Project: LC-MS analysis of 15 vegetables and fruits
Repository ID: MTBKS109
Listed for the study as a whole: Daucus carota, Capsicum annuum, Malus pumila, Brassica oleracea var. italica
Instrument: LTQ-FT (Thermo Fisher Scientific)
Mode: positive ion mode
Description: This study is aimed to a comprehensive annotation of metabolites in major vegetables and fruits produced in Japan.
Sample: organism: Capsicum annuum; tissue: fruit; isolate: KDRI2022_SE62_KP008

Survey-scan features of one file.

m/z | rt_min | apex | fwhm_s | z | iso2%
614.739 | 51.34 | 1.7e5 | 76 | - | -
886.301 | 51.34 | 1.5e5 | 24 | - | -
991.473 | 51.34 | 1.2e5 | 31 | - | -
615.791 | 51.34 | 9.7e4 | 48 | - | -
231.050 | 51.34 | 9.7e4 | 28 | - | -
341.087 | 51.34 | 6.2e4 | 9 | - | -
659.164 | 51.34 | 5.2e4 | 51 | - | -
1334.119 | 51.34 | 5.0e4 | 16 | - | -
721.540 | 51.37 | 2.5e5 | 18 | 1 | -
455.176 | 51.37 | 2.4e5 | 21 | - | -
885.607 | 51.37 | 2.2e5 | 12 | 1 | -
707.400 | 51.37 | 1.9e5 | 18 | - | -
608.203 | 51.37 | 1.7e5 | 21 | - | -
573.166 | 51.37 | 1.5e5 | 37 | 1 | -
383.170 | 51.37 | 1.4e5 | 23 | 1 | -
1355.582 | 51.37 | 1.4e5 | 18 | 1 | -
290.086 | 51.37 | 1.3e5 | 26 | - | -
843.092 | 51.37 | 1.3e5 | 50 | - | -
541.476 | 51.37 | 1.2e5 | 30 | - | -
561.341 | 51.37 | 1.1e5 | 18 | - | -
1035.536 | 51.37 | 7.6e4 | 10 | - | -
613.688 | 51.37 | 7.3e4 | 24 | - | -
614.397 | 51.37 | 6.0e4 | 21 | - | -
473.184 | 51.37 | 5.5e4 | 13 | - | -
883.586 | 51.37 | 5.3e4 | 13 | - | -
563.357 | 51.41 | 2.5e5 | 18 | 1 | -
541.176 | 51.41 | 2.4e5 | 26 | 1 | -
435.310 | 51.41 | 2.3e5 | 21 | - | -
359.097 | 51.41 | 2.0e5 | 37 | - | -
1013.653 | 51.41 | 2.0e5 | 15 | 1 | -
539.160 | 51.41 | 2.0e5 | 26 | - | -
579.353 | 51.41 | 2.0e5 | 21 | - | -
1031.667 | 51.41 | 1.9e5 | 15 | 1 | -
559.488 | 51.41 | 1.9e5 | 15 | 1 | -
289.252 | 51.41 | 1.7e5 | 21 | - | -
393.102 | 51.41 | 1.6e5 | 26 | - | -
1047.662 | 51.41 | 1.5e5 | 15 | - | -
1193.721 | 51.41 | 1.4e5 | 15 | 1 | -
748.641 | 51.41 | 1.3e5 | 21 | - | -
399.290 | 51.41 | 1.0e5 | 21 | - | -
